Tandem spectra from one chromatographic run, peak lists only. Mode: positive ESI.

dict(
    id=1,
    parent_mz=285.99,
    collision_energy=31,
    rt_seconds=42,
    peak_mz=[268.02],
    RelativeIntensity=[100]
)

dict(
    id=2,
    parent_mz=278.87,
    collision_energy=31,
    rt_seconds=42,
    peak_mz=[205.01, 225.06, 243.07, 260.93],
    RelativeIntensity=[3, 3, 15, 100]
)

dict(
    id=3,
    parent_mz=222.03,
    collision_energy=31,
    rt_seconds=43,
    peak_mz=[186.13, 204.05],
    RelativeIntensity=[2, 100]
)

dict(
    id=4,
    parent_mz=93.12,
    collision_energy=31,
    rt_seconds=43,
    peak_mz=[57.14, 75.18],
    RelativeIntensity=[7, 100]
)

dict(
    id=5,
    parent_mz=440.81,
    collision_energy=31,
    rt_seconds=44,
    peak_mz=[163.01, 224.89, 261.06, 278.89, 324.87, 341.97, 342.76, 387.05, 422.34, 422.98],
    RelativeIntensity=[3, 4, 81, 72, 29, 2, 11, 4, 16, 100]
)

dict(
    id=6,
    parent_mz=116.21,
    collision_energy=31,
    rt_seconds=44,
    peak_mz=[70.10, 71.16],
    RelativeIntensity=[100, 3]
)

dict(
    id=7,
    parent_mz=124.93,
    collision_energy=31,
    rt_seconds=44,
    peak_mz=[57.32, 58.20, 62.18, 67.11, 68.26, 69.24, 79.11, 81.10, 82.23, 83.20, 84.28, 86.24, 95.34, 96.20, 97.20, 105.08, 106.03, 107.11, 108.05, 125.09],
    RelativeIntensity=[14, 2, 4, 8, 23, 8, 31, 32, 53, 17, 37, 7, 8, 27, 65, 4, 47, 100, 17, 22]
)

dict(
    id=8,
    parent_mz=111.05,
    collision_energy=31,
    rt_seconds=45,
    peak_mz=[55.07, 68.97, 82.20, 83.08, 92.79, 111.13],
    RelativeIntensity=[17, 72, 32, 100, 12, 11]
)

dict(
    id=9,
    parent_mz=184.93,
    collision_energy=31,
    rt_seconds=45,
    peak_mz=[57.08, 60.13, 75.16, 86.14, 87.30, 93.15, 109.38, 110.17, 125.04, 138.10, 139.14, 149.16, 156.13, 157.20, 166.06, 167.04],
    RelativeIntensity=[2, 5, 5, 37, 3, 100, 2, 18, 10, 3, 11, 3, 4, 7, 9, 24]
)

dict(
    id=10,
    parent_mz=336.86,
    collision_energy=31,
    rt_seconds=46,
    peak_mz=[116.11, 204.07, 222.02, 238.01, 261.02, 262.06, 319.16],
    RelativeIntensity=[100, 5, 45, 2, 4, 6, 6]
)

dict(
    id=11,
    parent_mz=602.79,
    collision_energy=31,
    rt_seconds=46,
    peak_mz=[242.91, 260.11, 260.99, 270.89, 278.96, 283.98, 301.30, 302.21, 324.92, 341.72, 342.63, 381.25, 422.83, 440.72, 485.52, 486.69, 503.85, 504.68, 530.20, 566.14, 584.85],
    RelativeIntensity=[6, 2, 22, 4, 3, 6, 6, 6, 77, 4, 3, 3, 28, 17, 11, 100, 9, 23, 3, 4, 45]
)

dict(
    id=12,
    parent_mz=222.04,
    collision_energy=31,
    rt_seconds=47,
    peak_mz=[204.01],
    RelativeIntensity=[100]
)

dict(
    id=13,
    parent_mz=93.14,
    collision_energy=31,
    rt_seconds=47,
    peak_mz=[57.14, 75.19],
    RelativeIntensity=[7, 100]
)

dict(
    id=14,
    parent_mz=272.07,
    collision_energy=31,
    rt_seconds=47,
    peak_mz=[93.14, 254.31, 254.95],
    RelativeIntensity=[7, 12, 100]
)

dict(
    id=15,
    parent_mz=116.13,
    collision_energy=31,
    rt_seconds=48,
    peak_mz=[70.10],
    RelativeIntensity=[100]
)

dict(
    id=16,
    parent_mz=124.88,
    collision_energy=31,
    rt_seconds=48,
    peak_mz=[57.13, 62.34, 67.08, 68.17, 69.13, 79.15, 80.99, 82.11, 83.11, 84.09, 94.06, 95.13, 96.18, 97.17, 98.16, 106.08, 107.14, 108.07, 109.17, 125.19],
    RelativeIntensity=[6, 3, 3, 17, 23, 11, 34, 10, 18, 8, 2, 16, 33, 76, 7, 21, 100, 17, 3, 14]
)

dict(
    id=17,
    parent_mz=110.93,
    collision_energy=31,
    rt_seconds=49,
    peak_mz=[53.36, 55.15, 65.12, 67.24, 68.17, 69.09, 82.32, 83.21, 93.13, 94.10, 101.08, 111.14],
    RelativeIntensity=[2, 9, 3, 15, 18, 45, 23, 84, 100, 4, 6, 10]
)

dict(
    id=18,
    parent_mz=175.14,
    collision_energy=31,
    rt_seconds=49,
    peak_mz=[70.16, 112.06, 115.00, 116.18, 129.01, 157.07, 158.07],
    RelativeIntensity=[3, 100, 3, 2, 77, 25, 3]
)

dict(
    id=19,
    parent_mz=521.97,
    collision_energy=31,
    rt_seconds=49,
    peak_mz=[324.89, 342.82, 485.91, 486.65, 504.54],
    RelativeIntensity=[67, 6, 18, 100, 12]
)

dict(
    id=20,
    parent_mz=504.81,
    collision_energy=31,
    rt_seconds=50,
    peak_mz=[144.71, 186.21, 222.25, 238.16, 245.22, 251.82, 282.13, 288.96, 324.85, 331.01, 349.35, 350.17, 367.42, 372.75, 383.88, 417.19, 445.46, 455.24, 468.01, 484.44, 486.58, 487.26],
    RelativeIntensity=[5, 4, 3, 8, 4, 3, 3, 5, 100, 7, 5, 19, 6, 7, 5, 8, 17, 12, 3, 7, 28, 2]
)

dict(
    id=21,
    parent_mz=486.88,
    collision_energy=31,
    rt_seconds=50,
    peak_mz=[162.85, 223.42, 224.11, 225.37, 233.01, 265.30, 267.27, 270.84, 275.63, 288.20, 288.95, 293.45, 325.02, 329.36, 333.33, 342.79, 356.10, 383.63, 399.24, 411.49, 468.18, 469.35],
    RelativeIntensity=[14, 5, 6, 7, 7, 8, 5, 27, 7, 5, 7, 4, 100, 10, 12, 9, 6, 6, 5, 5, 28, 12]
)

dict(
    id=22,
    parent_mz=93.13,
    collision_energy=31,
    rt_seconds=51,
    peak_mz=[57.13, 75.19],
    RelativeIntensity=[8, 100]
)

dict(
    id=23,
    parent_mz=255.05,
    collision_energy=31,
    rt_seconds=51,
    peak_mz=[123.08],
    RelativeIntensity=[100]
)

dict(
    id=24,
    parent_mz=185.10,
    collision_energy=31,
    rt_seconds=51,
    peak_mz=[60.14, 84.10, 86.10, 87.22, 93.13, 94.19, 110.19, 125.12, 126.18, 129.18, 138.19, 139.11, 140.02, 141.08, 149.13, 153.24, 156.20, 157.16, 166.15, 167.08, 168.04, 176.06],
    RelativeIntensity=[11, 8, 74, 6, 34, 20, 49, 21, 5, 7, 9, 27, 6, 6, 9, 9, 12, 20, 30, 100, 29, 8]
)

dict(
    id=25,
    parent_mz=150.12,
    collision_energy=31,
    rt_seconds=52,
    peak_mz=[79.19, 86.46, 90.17, 93.29, 94.15, 100.18, 102.29, 103.06, 104.15, 105.00, 109.22, 114.17, 118.18, 121.18, 122.13, 123.06, 131.25, 132.12, 133.08, 134.22, 150.23],
    RelativeIntensity=[3, 3, 5, 4, 4, 2, 6, 20, 24, 3, 5, 6, 4, 14, 13, 31, 54, 100, 36, 4, 69]
)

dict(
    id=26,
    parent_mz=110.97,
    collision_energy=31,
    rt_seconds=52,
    peak_mz=[55.24, 65.10, 66.66, 67.30, 68.23, 69.12, 82.02, 83.06, 84.00, 92.22, 93.12, 94.24, 95.14, 111.24],
    RelativeIntensity=[7, 4, 3, 9, 13, 59, 17, 77, 5, 3, 100, 2, 6, 16]
)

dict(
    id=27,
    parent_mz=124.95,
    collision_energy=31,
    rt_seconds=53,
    peak_mz=[57.03, 67.06, 68.15, 69.19, 79.04, 80.08, 81.19, 82.20, 83.23, 84.20, 95.18, 96.22, 97.18, 98.26, 105.12, 106.09, 107.18, 108.11, 109.06, 125.12],
    RelativeIntensity=[7, 3, 18, 27, 11, 6, 31, 9, 15, 5, 4, 27, 76, 3, 4, 27, 100, 24, 4, 4]
)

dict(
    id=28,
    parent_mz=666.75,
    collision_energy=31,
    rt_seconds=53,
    peak_mz=[259.91, 443.32, 461.06, 464.23, 513.57, 531.89, 533.54, 537.32, 550.00, 568.80, 606.06, 629.55, 630.34, 647.07, 648.21],
    RelativeIntensity=[14, 33, 16, 100, 50, 69, 24, 23, 62, 35, 48, 84, 41, 61, 33]
)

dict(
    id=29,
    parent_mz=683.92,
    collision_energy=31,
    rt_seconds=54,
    peak_mz=[325.00, 341.15, 355.18, 382.20, 399.13, 428.99, 431.19, 486.63, 498.80, 511.28, 512.49, 528.46, 538.25, 554.22, 555.18, 559.49, 591.65, 630.39, 648.58, 655.12, 665.04, 666.44],
    RelativeIntensity=[84, 56, 26, 13, 27, 100, 18, 74, 18, 19, 26, 26, 11, 54, 25, 23, 17, 17, 76, 19, 53, 52]
)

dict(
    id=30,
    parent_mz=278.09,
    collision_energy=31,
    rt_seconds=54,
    peak_mz=[260.09],
    RelativeIntensity=[100]
)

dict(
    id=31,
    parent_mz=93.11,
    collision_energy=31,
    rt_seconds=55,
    peak_mz=[57.13, 75.22],
    RelativeIntensity=[7, 100]
)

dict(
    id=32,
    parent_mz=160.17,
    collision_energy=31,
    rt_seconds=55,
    peak_mz=[60.13, 82.99, 101.07, 102.14, 142.04],
    RelativeIntensity=[71, 6, 100, 3, 3]
)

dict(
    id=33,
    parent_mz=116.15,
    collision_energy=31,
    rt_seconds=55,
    peak_mz=[70.09, 84.14, 97.05],
    RelativeIntensity=[100, 2, 6]
)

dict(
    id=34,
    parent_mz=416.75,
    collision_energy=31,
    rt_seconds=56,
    peak_mz=[123.24, 152.03, 192.14, 244.28, 254.40, 255.17, 262.30, 263.09, 278.65, 319.20, 324.07, 325.07, 328.37, 336.22, 350.05, 370.08, 373.27, 394.67, 397.96, 399.13, 400.20, 408.40],
    RelativeIntensity=[23, 19, 14, 91, 48, 69, 19, 14, 13, 16, 77, 41, 37, 19, 20, 35, 24, 14, 100, 69, 27, 29]
)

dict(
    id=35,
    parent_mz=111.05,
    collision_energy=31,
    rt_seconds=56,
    peak_mz=[55.17, 65.11, 67.27, 68.13, 69.24, 70.05, 81.23, 82.44, 83.13, 84.16, 93.10, 93.97, 103.15, 111.12],
    RelativeIntensity=[18, 5, 21, 18, 60, 3, 6, 20, 92, 4, 100, 18, 5, 11]
)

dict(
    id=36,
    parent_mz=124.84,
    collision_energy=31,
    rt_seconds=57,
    peak_mz=[57.26, 68.05, 69.21, 79.28, 80.20, 81.17, 82.16, 83.11, 95.42, 96.11, 97.07, 98.20, 106.12, 107.09, 108.13],
    RelativeIntensity=[3, 13, 8, 5, 3, 21, 17, 9, 4, 21, 53, 2, 15, 100, 15]
)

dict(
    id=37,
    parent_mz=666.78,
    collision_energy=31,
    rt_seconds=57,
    peak_mz=[205.19, 340.96, 377.31, 440.39, 464.25, 505.24, 561.09],
    RelativeIntensity=[34, 54, 100, 26, 63, 59, 96]
)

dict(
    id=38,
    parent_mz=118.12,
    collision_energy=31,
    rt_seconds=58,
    peak_mz=[72.12],
    RelativeIntensity=[100]
)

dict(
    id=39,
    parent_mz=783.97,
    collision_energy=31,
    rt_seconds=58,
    peak_mz=[271.02, 289.01, 324.89, 485.98, 486.71, 504.76, 648.22, 648.87, 666.84],
    RelativeIntensity=[6, 6, 100, 15, 68, 5, 3, 9, 5]
)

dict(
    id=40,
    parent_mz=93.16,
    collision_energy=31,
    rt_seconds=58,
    peak_mz=[57.12, 75.07],
    RelativeIntensity=[10, 100]
)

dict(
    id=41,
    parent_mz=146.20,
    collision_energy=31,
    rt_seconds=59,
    peak_mz=[60.17, 86.08, 87.07, 88.19, 99.20, 104.11, 105.11, 111.15, 127.14, 128.14, 129.07, 130.05],
    RelativeIntensity=[12, 26, 93, 3, 2, 71, 3, 2, 6, 100, 50, 2]
)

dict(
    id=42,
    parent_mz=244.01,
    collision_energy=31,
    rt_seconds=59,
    peak_mz=[112.20],
    RelativeIntensity=[100]
)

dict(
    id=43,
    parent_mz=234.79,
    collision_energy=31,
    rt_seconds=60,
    peak_mz=[72.20, 73.18, 110.23, 118.11, 135.16, 147.24, 162.01, 162.91, 165.18, 166.06, 173.02, 177.06, 179.13, 188.05, 189.09, 190.10, 191.08, 203.78, 207.02, 216.05, 217.10, 218.28],
    RelativeIntensity=[14, 7, 17, 100, 6, 6, 54, 7, 7, 5, 7, 6, 51, 17, 10, 17, 8, 42, 12, 39, 49, 8]
)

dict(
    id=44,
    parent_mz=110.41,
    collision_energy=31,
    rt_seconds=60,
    peak_mz=[55.17, 56.06, 66.14, 67.37, 68.25, 69.28, 69.96, 81.11, 82.16, 83.14, 84.17, 93.04, 94.09, 100.25, 102.07],
    RelativeIntensity=[5, 2, 3, 6, 16, 5, 2, 5, 47, 66, 61, 100, 38, 5, 4]
)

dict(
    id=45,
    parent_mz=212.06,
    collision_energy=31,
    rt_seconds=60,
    peak_mz=[145.05, 149.14, 162.94, 180.08, 193.05, 194.37, 194.99],
    RelativeIntensity=[6, 4, 98, 91, 3, 26, 100]
)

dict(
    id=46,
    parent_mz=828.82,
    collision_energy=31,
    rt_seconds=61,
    peak_mz=[486.23, 649.13, 678.04, 680.76, 682.17, 707.95, 782.11, 809.41],
    RelativeIntensity=[99, 100, 76, 13, 23, 13, 17, 10]
)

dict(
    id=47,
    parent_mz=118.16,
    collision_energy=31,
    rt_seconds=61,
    peak_mz=[72.16],
    RelativeIntensity=[100]
)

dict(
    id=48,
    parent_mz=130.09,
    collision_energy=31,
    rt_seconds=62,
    peak_mz=[84.11, 112.08],
    RelativeIntensity=[100, 26]
)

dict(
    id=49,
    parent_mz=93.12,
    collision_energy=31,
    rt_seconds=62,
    peak_mz=[57.13, 75.21],
    RelativeIntensity=[6, 100]
)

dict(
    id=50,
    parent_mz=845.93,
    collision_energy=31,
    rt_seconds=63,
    peak_mz=[325.00, 486.49, 487.24, 502.59, 556.36, 648.88, 666.86, 684.41, 810.51, 811.12, 815.13, 827.16, 828.67],
    RelativeIntensity=[40, 46, 31, 4, 24, 47, 11, 5, 70, 28, 21, 16, 100]
)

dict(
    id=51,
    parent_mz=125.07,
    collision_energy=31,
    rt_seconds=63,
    peak_mz=[57.13, 67.31, 68.16, 69.18, 70.24, 79.15, 80.48, 81.16, 82.08, 83.12, 84.16, 96.20, 97.15, 98.13, 106.24, 107.09, 108.02, 116.21, 125.37],
    RelativeIntensity=[4, 3, 8, 16, 2, 8, 8, 18, 17, 8, 14, 10, 38, 11, 14, 100, 34, 2, 3]
)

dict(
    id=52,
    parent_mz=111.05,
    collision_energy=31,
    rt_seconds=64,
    peak_mz=[55.15, 57.13, 64.99, 67.19, 68.14, 69.13, 70.17, 81.18, 82.22, 83.18, 84.04, 93.15, 94.21, 111.05],
    RelativeIntensity=[7, 3, 6, 24, 16, 54, 2, 7, 6, 88, 3, 100, 11, 9]
)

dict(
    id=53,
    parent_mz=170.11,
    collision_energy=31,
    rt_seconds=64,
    peak_mz=[124.19, 153.00],
    RelativeIntensity=[100, 21]
)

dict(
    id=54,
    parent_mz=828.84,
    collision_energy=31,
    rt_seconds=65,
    peak_mz=[324.96, 412.85, 448.03, 486.21, 486.83, 632.25, 648.39, 666.90, 775.04, 787.17, 809.41, 810.83],
    RelativeIntensity=[100, 22, 21, 74, 49, 9, 37, 7, 9, 23, 20, 48]
)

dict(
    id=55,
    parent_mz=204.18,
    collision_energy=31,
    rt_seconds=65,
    peak_mz=[60.11, 85.06, 100.08, 101.11, 125.14, 126.12, 127.24, 143.11, 144.35, 145.07, 146.11, 167.13, 185.13, 186.11, 187.14],
    RelativeIntensity=[13, 100, 76, 4, 53, 40, 2, 5, 11, 81, 2, 4, 86, 33, 4]
)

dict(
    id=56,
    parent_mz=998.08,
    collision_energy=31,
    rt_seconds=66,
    peak_mz=[289.06, 324.98, 485.94, 486.75, 504.67, 647.94, 648.75, 666.83, 810.82, 828.76],
    RelativeIntensity=[3, 69, 18, 100, 3, 6, 61, 12, 12, 7]
)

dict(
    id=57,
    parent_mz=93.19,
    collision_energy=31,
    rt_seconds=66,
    peak_mz=[57.10, 75.04],
    RelativeIntensity=[10, 100]
)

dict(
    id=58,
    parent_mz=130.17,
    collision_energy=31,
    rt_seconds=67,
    peak_mz=[84.09, 85.09],
    RelativeIntensity=[100, 2]
)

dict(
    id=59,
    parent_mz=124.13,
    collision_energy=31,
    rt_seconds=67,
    peak_mz=[56.96, 78.91, 79.98, 81.07, 95.09, 96.22, 97.12, 106.12, 107.20, 124.09],
    RelativeIntensity=[1, 1, 1, 7, 4, 2, 5, 3, 3, 100]
)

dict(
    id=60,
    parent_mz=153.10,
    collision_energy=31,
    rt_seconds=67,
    peak_mz=[107.11, 136.06],
    RelativeIntensity=[32, 100]
)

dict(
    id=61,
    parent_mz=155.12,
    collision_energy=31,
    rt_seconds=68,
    peak_mz=[107.10, 108.15, 109.16, 136.24, 137.08, 138.09],
    RelativeIntensity=[9, 30, 30, 8, 100, 93]
)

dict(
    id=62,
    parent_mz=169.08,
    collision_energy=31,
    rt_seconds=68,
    peak_mz=[126.15, 141.01, 142.06, 151.23, 152.04, 153.05, 169.08],
    RelativeIntensity=[5, 100, 7, 14, 23, 3, 2]
)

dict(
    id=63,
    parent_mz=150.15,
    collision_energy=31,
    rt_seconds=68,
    peak_mz=[104.07, 133.04, 134.11],
    RelativeIntensity=[31, 100, 3]
)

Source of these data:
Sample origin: Rattus norvegicus
MS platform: Thermo Q Exactive Orbitrap
Study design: Study of cerebral metabolite pools in rat brain after acute cocaine injection and after withdrawal following repeated cocaine, compared with controls.
Sample: material: brain tissue; method: positive mode, reversed phase C18-PFP; chromatography: Reversed phase; ACE Excel 2 C18-PFP (100 x 2.1mm, 2um)
Project: Cocaine administration and withdrawal
